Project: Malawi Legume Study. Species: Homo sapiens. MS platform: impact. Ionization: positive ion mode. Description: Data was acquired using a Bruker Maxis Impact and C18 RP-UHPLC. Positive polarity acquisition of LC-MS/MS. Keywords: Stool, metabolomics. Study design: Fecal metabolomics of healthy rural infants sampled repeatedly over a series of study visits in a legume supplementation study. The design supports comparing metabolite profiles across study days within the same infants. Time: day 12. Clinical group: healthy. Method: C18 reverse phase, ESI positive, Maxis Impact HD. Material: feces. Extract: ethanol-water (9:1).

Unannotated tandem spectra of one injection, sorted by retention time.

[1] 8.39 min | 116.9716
74.9386 / 100; 92.9512 / 59; 110.9603 / 48; 116.9728 / 89

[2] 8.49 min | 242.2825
85.1024 / 100; 228.8949 / 77; 236.8843 / 77

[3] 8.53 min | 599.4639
163.1204 / 10; 169.0347 / 8; 184.8883 / 17; 261.1180 / 11; 262.9324 / 8; 264.2725 / 15; 282.8253 / 8; 284.8233 / 12; 309.8150 / 8; 319.2337 / 20; 341.3052 / 13; 342.2631 / 8; 400.7983 / 8; 437.2039 / 9; 462.8960 / 8; 535.4290 / 12; 597.8914 / 11; 599.4695 / 100

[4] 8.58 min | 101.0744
98.0002 / 10; 101.0722 / 100

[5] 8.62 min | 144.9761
86.0430 / 4; 103.9562 / 4; 116.9715 / 6; 121.9677 / 100; 123.9641 / 6; 131.9622 / 11

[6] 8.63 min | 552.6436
93.0732 / 5; 175.0884 / 4; 198.9711 / 7; 200.9843 / 5; 211.0403 / 4; 242.8522 / 4; 298.3472 / 5; 342.7827 / 7; 384.7381 / 5; 420.8983 / 5; 549.9543 / 5; 550.5654 / 10; 550.6301 / 100

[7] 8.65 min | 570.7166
87.0463 / 18; 95.0802 / 16; 108.0895 / 28; 133.0365 / 18; 210.0972 / 17; 225.1376 / 18; 252.8917 / 22; 259.2433 / 17; 336.9382 / 20; 346.7843 / 35; 347.7877 / 36; 353.8036 / 20; 446.7243 / 16; 454.9698 / 16; 561.4530 / 16; 568.3872 / 18; 568.5604 / 57; 570.7231 / 100

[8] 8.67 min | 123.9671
83.0615 / 100; 84.0459 / 42; 107.0610 / 60

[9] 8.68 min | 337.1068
135.0053 / 7; 135.1083 / 5; 170.0402 / 4; 190.9026 / 6; 192.0723 / 4; 204.8891 / 7; 218.8765 / 4; 221.9206 / 5; 242.8429 / 5; 258.0455 / 6; 279.1256 / 6; 289.1755 / 4; 296.9810 / 5; 320.0414 / 8; 321.3097 / 6; 333.9890 / 5; 335.2262 / 4; 337.1045 / 100

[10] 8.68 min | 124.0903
84.0354 / 1; 84.0566 / 3; 107.0480 / 1; 116.9591 / 1; 124.0884 / 100

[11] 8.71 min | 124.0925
83.0597 / 100; 106.0695 / 14; 107.0623 / 20

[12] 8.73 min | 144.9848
121.9670 / 100; 131.9636 / 11; 144.9833 / 32

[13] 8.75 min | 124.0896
80.0516 / 1; 83.0569 / 1; 101.9493 / 1; 107.0571 / 1; 115.9656 / 2; 116.9712 / 1; 124.0882 / 100

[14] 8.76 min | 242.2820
90.9766 / 7; 171.1017 / 6; 184.8913 / 7; 185.8845 / 5; 240.2508 / 5; 242.2846 / 100

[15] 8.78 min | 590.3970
81.0325 / 9; 85.1005 / 10; 120.0968 / 8; 184.8922 / 26; 189.0131 / 9; 216.9242 / 9; 252.8812 / 11; 281.1339 / 9; 284.8255 / 8; 302.8264 / 9; 310.3190 / 13; 320.8709 / 9; 342.7819 / 9; 569.8362 / 10; 586.5099 / 9; 587.4822 / 14; 587.5480 / 100; 588.5602 / 28

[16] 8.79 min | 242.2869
90.9790 / 8; 132.0828 / 7; 133.9742 / 9; 184.8904 / 9; 207.0625 / 7; 242.2848 / 100

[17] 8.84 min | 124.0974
83.0615 / 100; 84.0459 / 39; 115.9633 / 41; 119.9588 / 49; 121.9683 / 39

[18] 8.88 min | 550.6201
170.0185 / 3; 202.0943 / 4; 213.0747 / 3; 216.9286 / 5; 284.8146 / 3; 298.3462 / 17; 300.3622 / 3; 342.7761 / 4; 343.7812 / 3; 344.7903 / 3; 347.0201 / 3; 350.7955 / 4; 395.2853 / 3; 482.6544 / 3; 547.4872 / 5; 547.5255 / 3; 548.3666 / 5; 550.6268 / 100

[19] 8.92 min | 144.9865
121.9672 / 100; 131.9622 / 13; 144.9839 / 36

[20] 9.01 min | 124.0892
83.0617 / 1; 106.8931 / 2; 107.0594 / 1; 124.0896 / 100

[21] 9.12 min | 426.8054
85.1042 / 19; 90.9769 / 81; 107.9698 / 21; 139.0809 / 20; 158.9651 / 22; 159.1218 / 22; 162.0682 / 19; 163.1112 / 75; 165.0926 / 100; 179.1019 / 20; 184.8874 / 34; 190.9001 / 38; 247.1488 / 23; 261.0894 / 34; 289.2183 / 19; 293.0500 / 19; 381.4016 / 20; 400.2224 / 19

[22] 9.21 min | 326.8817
90.9779 / 100; 91.9816 / 6; 148.9626 / 6; 158.9656 / 43; 188.9116 / 6; 218.9081 / 6; 232.9146 / 5; 235.9043 / 5; 236.9352 / 4; 239.9689 / 5; 256.2695 / 5; 261.8971 / 6; 262.8971 / 5; 279.9089 / 6; 281.9113 / 7; 286.9061 / 5; 307.2429 / 5; 325.1337 / 5

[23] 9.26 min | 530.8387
80.9484 / 16; 90.9781 / 30; 101.0940 / 8; 158.9647 / 41; 159.9526 / 10; 190.9039 / 22; 191.8983 / 12; 226.9525 / 100; 252.8901 / 10; 256.2631 / 12; 284.8131 / 11; 294.9584 / 12; 300.2928 / 7; 362.9251 / 8; 372.0043 / 11; 465.0844 / 10; 468.3936 / 8; 472.3253 / 7

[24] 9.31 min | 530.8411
90.9769 / 16; 158.9664 / 38; 162.0667 / 5; 184.8913 / 12; 190.9103 / 15; 221.0590 / 5; 226.2525 / 4; 226.9523 / 100; 237.1153 / 4; 247.0520 / 4; 258.0214 / 4; 346.7836 / 10; 387.9713 / 5; 401.2593 / 6; 466.9839 / 4; 510.2224 / 5; 528.2799 / 5; 528.5381 / 4

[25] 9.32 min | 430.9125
90.9782 / 36; 158.9602 / 18; 165.0922 / 10; 177.0932 / 6; 226.9546 / 100; 228.9309 / 8; 248.1803 / 5; 265.1287 / 8; 284.8160 / 5; 295.9217 / 5; 307.2919 / 6; 327.1783 / 6; 362.9237 / 6; 375.2113 / 6; 428.3053 / 6; 429.2837 / 15; 429.3203 / 26; 429.3846 / 9

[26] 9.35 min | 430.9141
90.9780 / 54; 133.9816 / 6; 134.9916 / 5; 140.1145 / 6; 158.9649 / 16; 165.0927 / 19; 184.8972 / 10; 184.9877 / 8; 187.9672 / 6; 226.9008 / 6; 226.9538 / 100; 227.9501 / 7; 294.9496 / 10; 317.2456 / 7; 428.9055 / 7; 429.2835 / 16; 429.3152 / 14; 429.3739 / 18

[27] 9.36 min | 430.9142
85.0630 / 9; 90.9770 / 41; 91.9803 / 7; 151.1175 / 8; 158.9669 / 39; 165.0934 / 20; 176.0824 / 8; 184.8917 / 31; 192.7762 / 8; 204.1304 / 9; 226.9523 / 100; 331.2440 / 9; 362.9234 / 9; 428.2979 / 9; 428.9614 / 8; 429.2869 / 10; 429.3296 / 10; 429.3700 / 17

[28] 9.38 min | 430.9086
90.9798 / 31; 158.9633 / 30; 160.9693 / 14; 205.1238 / 6; 218.9189 / 6; 226.9538 / 100; 259.0139 / 6; 294.9570 / 10; 296.9448 / 6; 363.1978 / 8; 364.0875 / 7; 364.8695 / 6; 428.3090 / 8; 428.3796 / 7; 428.7323 / 7; 429.2871 / 17; 429.3140 / 17; 429.3822 / 10

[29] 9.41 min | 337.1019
170.9603 / 51; 185.0385 / 34; 185.9890 / 34; 202.9973 / 41; 203.1490 / 54; 234.2672 / 53; 249.1409 / 29; 268.0125 / 53; 277.1377 / 100; 321.3116 / 32; 335.1897 / 39

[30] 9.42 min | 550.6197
90.9756 / 40; 117.9601 / 46; 209.9603 / 33; 216.9152 / 40; 217.0437 / 33; 226.9539 / 100; 226.9802 / 47; 264.2727 / 45; 289.0481 / 43; 295.9423 / 33; 298.3535 / 96; 379.0768 / 49; 411.2241 / 34; 457.2174 / 33; 477.9140 / 40; 489.3145 / 41; 536.4979 / 44; 547.3797 / 46

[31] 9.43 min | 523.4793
98.9617 / 38; 120.9865 / 49; 184.0779 / 41; 190.9055 / 100; 216.9204 / 56; 226.9540 / 100; 251.1747 / 40; 252.8786 / 56; 270.3203 / 69; 310.8376 / 37; 320.8676 / 47; 350.8083 / 37; 365.1491 / 53; 400.9085 / 35; 425.2979 / 35; 521.1431 / 37; 521.2897 / 37; 523.4818 / 57

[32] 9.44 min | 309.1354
90.9705 / 5; 97.0650 / 5; 172.9742 / 5; 184.8878 / 5; 201.0531 / 4; 221.1494 / 5; 240.9082 / 6; 280.1432 / 5; 307.1870 / 11; 309.1308 / 100

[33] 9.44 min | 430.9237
90.9771 / 20; 110.0311 / 8; 137.1314 / 7; 158.9671 / 24; 163.0747 / 7; 165.0936 / 23; 166.0938 / 7; 167.0693 / 7; 184.8879 / 14; 226.9549 / 100; 296.1218 / 9; 362.9263 / 20; 373.1326 / 10; 428.2305 / 12; 428.2997 / 14; 429.2657 / 15; 429.2922 / 17; 429.3791 / 14

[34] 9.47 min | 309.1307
80.9494 / 5; 90.9808 / 3; 107.9696 / 4; 173.1208 / 6; 191.9026 / 3; 213.0914 / 6; 242.8485 / 7; 251.1261 / 4; 253.1479 / 4; 266.1131 / 3; 307.0340 / 5; 307.1143 / 4; 307.1562 / 12; 307.1894 / 4; 307.2229 / 5; 307.2970 / 3; 307.3633 / 4; 309.1324 / 100

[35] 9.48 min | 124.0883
83.0600 / 1; 84.0593 / 1; 85.0773 / 1; 100.9596 / 1; 102.9574 / 1; 124.0882 / 100

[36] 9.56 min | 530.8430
90.9762 / 21; 121.1044 / 5; 132.9911 / 8; 158.9631 / 29; 176.0436 / 6; 207.0956 / 5; 208.9680 / 6; 226.9537 / 100; 228.9545 / 6; 256.9654 / 4; 295.9380 / 5; 297.1137 / 5; 326.9070 / 7; 363.8754 / 7; 394.0138 / 5; 460.9750 / 9; 465.2574 / 5; 469.0264 / 6

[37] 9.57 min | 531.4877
90.9783 / 11; 158.9651 / 19; 208.8829 / 4; 226.9527 / 100; 255.2538 / 5; 305.0540 / 5; 314.8796 / 4; 340.9966 / 4; 352.7947 / 5; 366.9699 / 5; 392.9920 / 6; 397.9080 / 5; 398.7828 / 4; 529.4049 / 5; 531.4894 / 67

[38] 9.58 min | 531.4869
90.9766 / 19; 158.9638 / 26; 210.9157 / 4; 226.7879 / 4; 226.9519 / 82; 259.0825 / 4; 294.9376 / 4; 464.9329 / 4; 494.2670 / 3; 529.3991 / 6; 531.4854 / 100

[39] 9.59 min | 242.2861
85.1030 / 17; 107.9736 / 8; 151.9865 / 6; 167.0627 / 6; 187.8638 / 9; 214.1467 / 8; 227.0945 / 6; 242.2869 / 100

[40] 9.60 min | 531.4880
90.9772 / 5; 158.9642 / 10; 226.9531 / 59; 531.4870 / 100

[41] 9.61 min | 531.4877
90.9780 / 22; 158.9652 / 10; 184.8937 / 2; 226.9538 / 60; 228.9563 / 4; 285.0791 / 2; 294.9335 / 3; 397.0292 / 3; 531.4881 / 100

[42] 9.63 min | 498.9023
80.9493 / 8; 90.9764 / 60; 107.9734 / 8; 158.9649 / 25; 159.9705 / 11; 184.8725 / 15; 184.8863 / 14; 185.8904 / 11; 225.9039 / 7; 226.9188 / 12; 226.9524 / 100; 227.9574 / 11; 294.9430 / 10; 302.8065 / 7; 318.7896 / 7; 362.9238 / 15; 363.0149 / 8; 365.0269 / 7

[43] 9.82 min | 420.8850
80.9491 / 45; 82.9486 / 27; 132.9909 / 51; 137.0778 / 29; 146.9675 / 29; 186.9357 / 27; 190.9031 / 24; 202.9072 / 24; 216.9135 / 44; 217.9836 / 26; 218.9202 / 43; 221.0458 / 28; 226.9521 / 100; 302.8198 / 24; 347.2676 / 38; 354.2609 / 28; 399.9725 / 32; 418.7083 / 28

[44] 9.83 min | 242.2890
85.1030 / 5; 90.9786 / 3; 99.1191 / 3; 107.9698 / 11; 172.9815 / 4; 175.0597 / 3; 198.9588 / 2; 200.1094 / 2; 201.0891 / 3; 220.8596 / 3; 233.8799 / 3; 242.2868 / 100

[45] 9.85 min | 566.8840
90.9798 / 15; 158.9652 / 25; 184.8936 / 10; 226.9513 / 100; 228.9576 / 9; 266.1026 / 7; 281.3085 / 7; 294.9405 / 17; 310.3156 / 24; 327.3397 / 7; 362.9307 / 68; 430.9129 / 10; 432.9173 / 7; 442.2137 / 8; 498.9775 / 7; 527.0273 / 7; 564.3691 / 9; 565.3082 / 9

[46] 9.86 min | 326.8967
90.9778 / 100; 158.9652 / 43; 190.9058 / 12

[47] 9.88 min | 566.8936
90.9778 / 23; 158.9654 / 30; 192.0222 / 7; 226.9527 / 100; 228.8851 / 8; 267.1366 / 7; 283.2831 / 10; 284.2964 / 8; 285.9437 / 9; 294.9423 / 9; 309.3289 / 7; 336.9133 / 7; 362.9260 / 24; 364.9459 / 7; 398.1195 / 7; 430.9179 / 34; 496.9252 / 7; 564.6061 / 7

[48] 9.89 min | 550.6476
107.9582 / 28; 132.9909 / 46; 140.0583 / 28; 158.9651 / 100; 175.1380 / 29; 208.9489 / 29; 216.9250 / 79; 226.9516 / 59; 243.9484 / 84; 298.3525 / 60; 299.3468 / 69; 317.2084 / 29; 413.8433 / 28; 437.9882 / 37; 474.0102 / 28; 484.7774 / 27; 505.0886 / 27; 548.4944 / 45

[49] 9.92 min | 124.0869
83.0620 / 2; 84.0590 / 1; 115.9714 / 1; 121.0848 / 1; 124.0889 / 100

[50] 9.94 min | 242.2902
85.1043 / 4; 90.9782 / 5; 107.9706 / 12; 128.9570 / 3; 179.9760 / 7; 199.2158 / 3; 216.0941 / 4; 229.1830 / 4; 242.2889 / 100

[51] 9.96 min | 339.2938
106.9514 / 7; 122.0766 / 10; 125.0567 / 7; 135.0072 / 13; 143.0378 / 7; 170.0311 / 6; 172.9756 / 5; 187.1257 / 5; 190.9010 / 7; 203.0644 / 9; 226.9525 / 6; 227.0227 / 5; 265.1605 / 6; 269.9933 / 6; 301.0789 / 8; 337.1062 / 100; 337.1765 / 8; 339.2986 / 10

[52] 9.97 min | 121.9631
120.9841 / 8; 121.0896 / 6; 121.9678 / 100; 122.0721 / 16; 122.1018 / 10

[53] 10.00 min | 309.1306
80.0239 / 9; 90.9797 / 8; 107.9670 / 6; 158.9646 / 4; 172.9828 / 6; 221.8873 / 8; 248.0784 / 8; 258.9887 / 7; 309.1296 / 100

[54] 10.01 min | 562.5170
90.9781 / 17; 158.9677 / 36; 222.9765 / 6; 223.9579 / 6; 226.9513 / 69; 309.9799 / 6; 393.8609 / 6; 397.8836 / 7; 477.2926 / 7; 496.9654 / 8; 514.3876 / 7; 516.9023 / 6; 559.3939 / 17; 559.5186 / 71; 560.3845 / 11; 560.5157 / 23; 560.8959 / 6; 562.5143 / 100

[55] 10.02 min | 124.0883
83.0618 / 2; 124.0888 / 100

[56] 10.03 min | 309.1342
80.9471 / 6; 90.9629 / 4; 118.0609 / 6; 174.9991 / 4; 242.9274 / 5; 251.0150 / 4; 262.8672 / 4; 271.1069 / 5; 303.3191 / 5; 309.1321 / 100

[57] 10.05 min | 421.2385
80.9480 / 38; 90.9762 / 35; 102.0763 / 26; 150.1012 / 27; 208.9197 / 35; 216.9228 / 100; 218.9255 / 79; 226.9068 / 31; 226.9505 / 62; 295.8809 / 24; 304.9975 / 27; 321.1496 / 63; 352.8123 / 40; 354.9829 / 38; 362.2774 / 34; 383.0194 / 36; 418.9904 / 46; 419.2789 / 36

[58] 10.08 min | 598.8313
90.9775 / 5; 158.9619 / 26; 174.0354 / 5; 184.8930 / 8; 226.9523 / 100; 276.9479 / 6; 294.9451 / 17; 295.9022 / 6; 297.1717 / 6; 301.0957 / 5; 362.9274 / 23; 364.9343 / 6; 422.9756 / 5; 430.9176 / 12; 487.0177 / 7; 553.9592 / 5; 596.3729 / 8; 596.6077 / 8

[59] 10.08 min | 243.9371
85.0643 / 6; 85.1022 / 8; 90.9774 / 12; 107.9701 / 30; 146.0790 / 12; 146.1632 / 4; 160.0831 / 9; 181.9729 / 6; 201.1075 / 5; 204.9860 / 5; 227.1560 / 8; 242.2859 / 100

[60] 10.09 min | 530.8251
90.9782 / 14; 158.9655 / 41; 226.9548 / 100; 227.9589 / 9; 228.9461 / 4; 264.2812 / 4; 294.9372 / 5; 326.9641 / 5; 362.9312 / 4
